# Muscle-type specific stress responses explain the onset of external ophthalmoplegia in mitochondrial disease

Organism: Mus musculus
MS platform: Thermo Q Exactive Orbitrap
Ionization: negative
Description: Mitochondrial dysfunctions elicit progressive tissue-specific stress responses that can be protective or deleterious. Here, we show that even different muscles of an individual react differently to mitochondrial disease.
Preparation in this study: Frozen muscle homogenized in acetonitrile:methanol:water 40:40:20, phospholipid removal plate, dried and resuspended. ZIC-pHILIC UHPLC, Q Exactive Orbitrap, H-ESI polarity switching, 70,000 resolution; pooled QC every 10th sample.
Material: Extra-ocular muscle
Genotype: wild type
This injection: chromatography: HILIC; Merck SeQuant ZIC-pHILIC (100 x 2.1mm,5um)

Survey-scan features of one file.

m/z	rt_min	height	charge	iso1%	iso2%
89.002	5.69	2.2e6	-	-	-
121.030	5.69	9.3e5	-	-	-
61.007	5.69	9.3e5	-	-	-
285.271	5.69	2.8e5	-	-	-
60.998	5.71	1.6e6	-	-	-
60.988	5.71	1.5e6	-	-	-
289.037	5.71	5.0e5	-	-	-
60.980	5.75	5.6e6	-	-	-
178.018	5.75	4.5e5	-	-	-
96.970	5.83	3.1e5	-	-	-
89.016	5.85	9.6e5	-	-	-
90.027	5.87	3.0e5	-	-	-
60.994	5.91	6.1e6	-	-	-
160.062	5.91	4.6e5	-	-	-
130.087	5.93	3.1e5	-	-	-
89.033	5.94	1.0e6	-	-	-
88.913	5.94	3.0e5	-	-	-
89.047	5.98	4.9e6	-	-	-
112.052	5.98	2.8e6	-	-	-
61.005	6.00	4.8e6	-	-	-
129.056	6.04	6.3e5	-	-	-
129.019	6.06	4.4e6	-	-	-
89.030	6.06	1.7e6	-	-	-
89.047	6.08	6.0e6	-	-	-
61.005	6.08	4.8e6	-	-	-
289.037	6.08	3.2e5	-	-	-
253.129	6.10	3.8e5	-	-	-
90.027	6.12	5.1e5	-	-	-
89.047	6.14	6.0e6	-	-	-
61.006	6.14	4.6e6	-	-	-
89.016	6.16	2.2e6	-	-	-
60.988	6.16	1.6e6	-	-	-
101.025	6.16	4.6e5	-	-	-
59.985	6.16	3.3e5	-	-	-
89.003	6.18	4.7e6	-	-	-
89.033	6.18	1.8e6	-	-	-
221.012	6.18	2.9e5	-	-	-
186.046	6.20	2.3e6	-	-	-
263.041	6.20	6.2e5	-	-	-
111.009	6.20	4.5e5	-	-	-
75.009	6.20	3.1e5	-	-	-
179.056	6.24	1.5e6	-	-	-
199.038	6.28	9.0e5	-	-	-
117.056	6.31	5.6e5	-	-	-
73.030	6.31	2.8e5	-	-	-
241.217	6.31	2.5e5	-	-	-
63.992	6.33	3.0e5	-	-	-
289.141	6.35	4.3e5	-	-	-
60.981	6.39	1.7e6	-	-	-
306.058	6.41	4.7e6	1	11	-
236.005	6.41	1.2e6	-	-	-
94.981	6.41	1.0e6	-	-	-
135.064	6.45	1.5e6	-	-	-
147.045	6.45	2.9e5	-	-	-
60.994	6.47	5.4e6	-	-	-
61.006	6.47	5.3e6	-	-	-
59.014	6.47	2.5e6	-	-	-
135.071	6.47	5.9e5	-	-	-
339.051	6.47	3.7e5	-	-	-
243.062	6.49	6.2e6	1	12	-
60.980	6.49	5.3e6	-	-	-
225.098	6.49	1.0e6	-	-	-
135.061	6.49	7.4e5	-	-	-
487.132	6.49	7.2e5	1	24	-
198.062	6.49	5.4e5	-	-	-
333.094	6.49	3.2e5	-	-	-
137.071	6.51	9.1e5	-	-	-
58.006	6.51	3.6e5	-	-	-
161.057	6.51	3.4e5	-	-	-
300.145	6.51	2.8e5	-	-	-
408.141	6.51	2.2e5	-	-	-
85.030	6.53	1.8e6	-	-	-
196.083	6.53	1.5e6	-	-	-
135.072	6.53	7.2e5	-	-	-
135.108	6.53	6.0e5	-	-	-
129.031	6.53	4.0e5	-	-	-
86.025	6.53	3.3e5	-	-	-
219.015	6.55	3.0e5	-	-	-
145.051	6.55	2.4e5	-	-	-
55.019	6.55	1.5e5	-	-	-
59.014	6.57	3.9e6	1	4	-
87.045	6.57	3.7e6	1	5	-
119.035	6.57	1.3e6	-	-	-
169.018	6.57	1.3e6	-	-	-
328.045	6.57	8.8e5	-	-	-
195.088	6.57	3.1e5	-	-	-
175.025	6.57	2.9e5	-	-	-
122.976	6.57	2.7e5	-	-	-
215.838	6.57	2.2e5	-	-	-
181.072	6.57	1.9e5	-	-	-
136.070	6.59	5.6e6	1	4	-
435.090	6.59	1.9e6	1	20	-
179.056	6.59	1.3e6	-	-	-
69.035	6.59	3.3e5	-	-	-
372.105	6.59	3.0e5	-	-	-
71.014	6.61	1.4e6	-	-	-
126.905	6.61	7.1e5	-	-	-
72.993	6.61	6.6e5	-	-	-
271.140	6.61	4.2e5	-	-	-
149.046	6.61	3.2e5	-	-	-
199.170	6.61	2.2e5	-	-	-
279.039	6.61	1.8e5	-	-	-
152.002	6.63	1.6e6	-	-	-
135.026	6.63	4.6e5	-	-	-
135.109	6.63	3.8e5	-	-	-
62.013	6.63	2.2e5	-	-	-
92.044	6.64	7.2e5	-	-	-
117.020	6.64	2.6e5	-	-	-
116.035	6.66	7.6e5	-	-	-
74.025	6.66	1.8e5	-	-	-
235.039	6.68	2.6e5	-	-	-
173.009	6.70	1.9e5	-	-	-
129.074	6.70	1.7e5	-	-	-
245.078	6.72	2.4e5	-	-	-
129.092	6.74	1.6e5	-	-	-
360.072	6.78	2.9e5	-	-	-
193.024	6.80	3.8e5	-	-	-
61.006	6.82	5.2e6	-	-	-
241.217	6.84	1.4e5	-	-	-
199.170	6.86	2.3e5	-	-	-
169.098	6.86	1.4e5	-	-	-
60.988	6.88	1.7e6	-	-	-
157.013	6.88	2.9e5	-	-	-
147.066	6.90	3.7e5	-	-	-
129.019	6.92	6.4e6	-	-	-
59.014	6.92	2.2e6	-	-	-
84.009	6.92	5.3e5	-	-	-
136.028	6.94	6.9e5	-	-	-
111.009	6.94	2.8e5	-	-	-
156.013	6.94	2.7e5	-	-	-
297.244	6.94	1.6e5	-	-	-
86.025	6.96	2.3e5	-	-	-
264.074	6.98	5.6e5	-	-	-
102.056	6.98	2.1e5	-	-	-
115.077	6.99	3.9e5	-	-	-
114.056	6.99	1.7e5	-	-	-
89.028	7.01	2.4e5	-	-	-
302.052	7.03	3.9e5	-	-	-
103.015	7.05	2.5e6	-	-	-
404.189	7.05	1.8e5	-	-	-
59.025	7.09	3.9e6	-	-	-
365.036	7.09	4.3e5	-	-	-
122.976	7.09	2.4e5	-	-	-
59.014	7.11	1.9e6	-	-	-
155.010	7.11	4.4e5	-	-	-
128.074	7.11	2.2e5	-	-	-
129.039	7.13	2.1e6	1	13	-
195.044	7.13	2.5e5	-	-	-
192.023	7.15	1.5e6	-	-	-
193.072	7.15	1.3e6	-	-	-
217.083	7.15	2.9e5	-	-	-
189.088	7.15	2.6e5	-	-	-
103.015	7.17	5.6e6	-	-	-
59.025	7.17	5.5e6	-	-	-
274.087	7.17	2.0e5	-	-	-
130.023	7.23	5.9e5	-	-	-
84.009	7.23	5.8e5	-	-	-
99.009	7.23	3.2e5	-	-	-
60.998	7.25	1.3e6	-	-	-
201.113	7.25	1.1e6	-	-	-
226.083	7.25	2.3e5	-	-	-
72.993	7.25	2.1e5	-	-	-
61.006	7.27	4.5e6	-	-	-
60.981	7.27	4.0e6	-	-	-
173.009	7.27	2.1e5	-	-	-
61.006	7.29	4.3e6	-	-	-
235.082	7.29	1.4e6	1	14	-
100.053	7.29	5.3e5	-	-	-
178.041	7.29	3.4e5	-	-	-
60.980	7.31	5.3e6	-	-	-
357.089	7.31	9.1e5	-	-	-
182.049	7.31	3.3e5	-	-	-
72.009	7.31	2.0e5	-	-	-
61.005	7.32	4.8e6	-	-	-
73.030	7.32	2.2e5	-	-	-
60.980	7.34	5.3e6	-	-	-
193.024	7.34	3.6e5	-	-	-
342.567	7.36	3.3e5	-	-	-
62.013	7.36	3.2e5	-	-	-
245.139	7.36	3.0e5	-	-	-
144.030	7.36	2.6e5	-	-	-
122.066	7.36	1.6e5	-	-	-
135.066	7.38	6.5e6	-	-	-
57.034	7.38	3.3e5	-	-	-
285.271	7.40	1.8e5	-	-	-
60.981	7.42	4.7e6	-	-	-
60.022	7.42	1.9e5	-	-	-
89.003	7.44	1.7e5	-	-	-
91.040	7.46	1.6e6	-	-	-
383.047	7.46	8.4e5	-	-	-
119.035	7.52	7.5e5	-	-	-
317.019	7.52	3.9e5	-	-	-
173.009	7.52	2.0e5	-	-	-
73.030	7.52	1.8e5	-	-	-
146.046	7.54	1.8e6	-	-	-
143.046	7.54	3.4e5	-	-	-
187.072	7.54	3.4e5	-	-	-
179.056	7.54	2.5e5	-	-	-
131.035	7.56	1.5e5	-	-	-
164.065	7.62	1.9e5	-	-	-
126.996	7.62	1.5e5	-	-	-
129.092	7.62	1.5e5	-	-	-
166.054	7.63	1.1e6	-	-	-
299.008	7.63	1.8e5	-	-	-
264.109	7.65	1.4e6	-	-	-
467.225	7.65	2.9e5	-	-	-
231.124	7.65	1.8e5	-	-	-
60.998	7.67	1.3e6	-	-	-
283.068	7.69	1.5e5	-	-	-
61.006	7.71	4.3e6	-	-	-
189.041	7.71	1.8e6	-	-	-
60.981	7.73	3.8e6	-	-	-
202.109	7.73	1.5e6	-	-	-
160.098	7.73	1.4e6	-	-	-
158.119	7.73	1.3e6	-	-	-
220.119	7.73	2.8e5	-	-	-
59.014	7.75	2.7e6	-	-	-
204.088	7.75	8.0e5	-	-	-
190.036	7.75	2.7e5	-	-	-
179.056	7.75	2.5e5	-	-	-
62.997	7.77	6.1e6	-	-	-
133.051	7.77	1.9e5	-	-	-
265.112	7.77	1.4e5	-	-	-
115.004	7.79	1.3e6	-	-	-
470.189	7.79	1.1e6	1	24	-
161.101	7.79	1.9e5	-	-	-
60.980	7.83	5.7e6	-	-	-
61.006	7.83	3.9e6	-	-	-
129.019	7.87	6.3e6	-	-	-
61.006	7.87	4.8e6	-	-	-
185.022	7.87	8.0e5	-	-	-
131.091	7.89	7.8e5	-	-	-
75.009	7.91	2.9e6	-	-	-
135.066	7.91	2.7e6	-	-	-
178.072	7.91	1.6e6	-	-	-
116.072	7.91	9.7e5	-	-	-
229.108	7.91	2.6e5	-	-	-
213.079	7.91	2.5e5	-	-	-
148.044	7.92	2.2e6	1	11	-
384.153	7.92	1.8e6	1	17	-
103.015	7.92	7.1e5	-	-	-
285.271	7.92	2.4e5	-	-	-
267.088	7.94	6.9e5	-	-	-
652.235	7.94	5.3e5	-	-	-
266.956	7.94	3.8e5	-	-	-
91.040	7.96	1.1e6	-	-	-
156.013	7.96	2.1e5	-	-	-
59.464	7.98	3.4e5	-	-	-
86.025	7.98	2.3e5	-	-	-
268.070	8.00	1.2e6	-	-	-
132.030	8.00	6.8e5	-	-	-
803.239	8.00	6.7e5	1	35	-
155.046	8.00	2.5e5	-	-	-
148.044	8.02	4.2e6	-	-	-
136.028	8.02	3.8e5	-	-	-
162.077	8.02	3.1e5	-	-	-
150.040	8.02	2.4e5	-	-	-
60.980	8.04	5.6e6	-	-	-
60.989	8.04	2.0e6	-	-	-
61.005	8.06	4.9e6	-	-	-
331.062	8.06	4.4e5	-	-	-
459.101	8.06	2.6e5	-	-	-
91.029	8.06	1.7e5	-	-	-
129.019	8.08	5.0e6	-	-	-
60.980	8.10	6.3e6	-	-	-
137.036	8.12	2.6e6	-	-	-
467.119	8.16	3.8e5	-	-	-
213.079	8.18	2.9e5	-	-	-
136.070	8.18	2.6e5	-	-	-
131.035	8.18	1.9e5	-	-	-
60.988	8.20	2.0e6	-	-	-
179.056	8.20	1.7e5	-	-	-
391.065	8.21	5.8e5	-	-	-
60.021	8.23	3.1e5	-	-	-
60.980	8.27	5.7e6	-	-	-
60.980	8.31	6.6e6	-	-	-
203.083	8.33	5.2e6	1	11	-
383.047	8.33	5.5e5	-	-	-
171.066	8.35	7.5e5	-	-	-
59.997	8.35	3.2e5	-	-	-
175.073	8.35	2.9e5	-	-	-
89.003	8.35	1.5e5	-	-	-
285.271	8.37	2.3e5	-	-	-
102.020	8.37	1.7e5	-	-	-
136.040	8.39	6.8e5	-	-	-
190.036	8.39	5.3e5	-	-	-
193.024	8.39	2.8e5	-	-	-
351.072	8.39	2.1e5	-	-	-
93.046	8.41	3.7e5	-	-	-
149.046	8.41	2.0e5	-	-	-
99.009	8.41	1.9e5	-	-	-
112.988	8.41	1.6e5	-	-	-
60.968	8.45	2.5e5	-	-	-
152.996	8.47	2.4e6	-	-	-
152.023	8.47	4.8e5	-	-	-
419.107	8.47	2.2e5	-	-	-
222.098	8.49	5.0e5	-	-	-
305.030	8.49	3.0e5	-	-	-
303.060	8.49	2.5e5	-	-	-
61.019	8.49	1.8e5	-	-	-
169.098	8.51	1.7e5	-	-	-
73.030	8.52	2.2e5	-	-	-
163.061	8.56	4.0e6	1	9	-
343.053	8.56	5.6e5	-	-	-
175.072	8.58	2.0e5	-	-	-
196.029	8.62	7.3e5	-	-	-
111.009	8.62	3.2e5	-	-	-
117.020	8.64	2.5e5	-	-	-
129.092	8.64	2.0e5	-	-	-
91.649	8.64	1.4e5	-	-	-
112.988	8.66	1.5e5	-	-	-
254.015	8.70	3.5e5	-	-	-
302.055	8.70	2.0e5	-	-	-
90.972	8.70	1.8e5	-	-	-
60.988	8.72	1.7e6	-	-	-
105.020	8.72	7.1e5	-	-	-
242.078	8.74	3.0e6	1	14	-
72.993	8.76	1.9e5	-	-	-
110.036	8.78	2.9e5	-	-	-
157.087	8.78	1.9e5	-	-	-
149.046	8.80	2.4e5	-	-	-
187.098	8.82	9.6e5	-	-	-
87.045	8.82	2.4e5	-	-	-
130.023	8.82	2.3e5	-	-	-
60.981	8.84	4.7e6	-	-	-
179.056	8.84	4.5e5	-	-	-
243.062	8.88	8.8e5	-	-	-
119.035	8.88	2.6e5	-	-	-
129.019	8.89	3.1e6	-	-	-
62.013	8.91	3.1e5	-	-	-
111.009	8.91	3.0e5	-	-	-
166.054	8.93	1.6e6	-	-	-
213.079	8.93	2.6e5	-	-	-
116.072	8.95	6.8e6	1	5	-
171.139	8.97	1.5e5	-	-	-
129.019	8.99	3.2e6	-	-	-
157.123	8.99	6.1e5	-	-	-
61.006	9.01	4.3e6	-	-	-
169.098	9.01	2.1e5	-	-	-
61.005	9.03	6.4e6	-	-	-
60.988	9.03	2.1e6	-	-	-
233.078	9.03	2.7e5	-	-	-
78.919	9.05	7.1e5	-	-	-
272.944	9.05	4.4e5	-	-	-
167.852	9.05	2.6e5	-	-	-
215.092	9.07	3.7e5	-	-	-
140.919	9.07	3.3e5	-	-	-
169.850	9.07	3.0e5	-	-	-
61.006	9.09	6.3e6	-	-	-
60.981	9.09	5.4e6	-	-	-
60.988	9.09	1.9e6	-	-	-
142.917	9.09	3.6e5	-	-	-
60.998	9.11	2.4e6	-	-	-
128.072	9.11	2.6e5	-	-	-
784.153	9.13	4.4e5	-	-	-
285.271	9.13	2.2e5	-	-	-
90.972	9.13	1.7e5	-	-	-
60.990	9.15	2.2e6	-	-	-
86.025	9.15	2.0e5	-	-	-
129.092	9.15	1.9e5	-	-	-
80.917	9.17	8.1e5	-	-	-
270.946	9.17	4.4e5	-	-	-
91.649	9.19	1.8e5	-	-	-
115.077	9.23	3.1e5	-	-	-
129.019	9.24	2.7e6	-	-	-
253.093	9.24	1.8e5	-	-	-
135.030	9.26	4.7e6	-	-	-
168.078	9.26	7.2e5	-	-	-
586.096	9.26	7.1e5	-	-	-
292.544	9.26	3.8e5	-	-	-
61.006	9.28	3.0e6	-	-	-
96.970	9.30	2.6e6	-	-	-
101.061	9.32	4.5e5	-	-	-
151.061	9.36	1.5e6	-	-	-
203.092	9.36	2.5e5	-	-	-
252.066	9.36	2.1e5	-	-	-
114.056	9.40	3.2e6	1	6	-
61.005	9.42	6.2e6	-	-	-
98.967	9.42	2.9e6	-	-	-
189.035	9.42	3.9e5	-	-	-
199.170	9.42	1.8e5	-	-	-
60.998	9.44	1.4e6	-	-	-
283.068	9.44	3.0e5	-	-	-
60.981	9.46	6.2e6	-	-	-
61.006	9.46	4.1e6	-	-	-
197.808	9.46	9.6e5	-	-	-
187.038	9.46	7.0e5	-	-	-
208.986	9.48	8.6e5	-	-	-
282.084	9.50	2.1e6	1	12	-
226.996	9.52	3.3e6	-	-	-
287.052	9.52	5.8e5	-	-	-
217.108	9.52	4.0e5	-	-	-
61.006	9.54	6.0e6	-	-	-
60.989	9.54	1.5e6	-	-	-
173.082	9.54	1.5e6	-	-	-
163.025	9.54	5.9e5	-	-	-
318.061	9.54	4.8e5	-	-	-
210.983	9.54	3.4e5	-	-	-
86.038	9.54	2.6e5	-	-	-
285.271	9.54	2.2e5	-	-	-
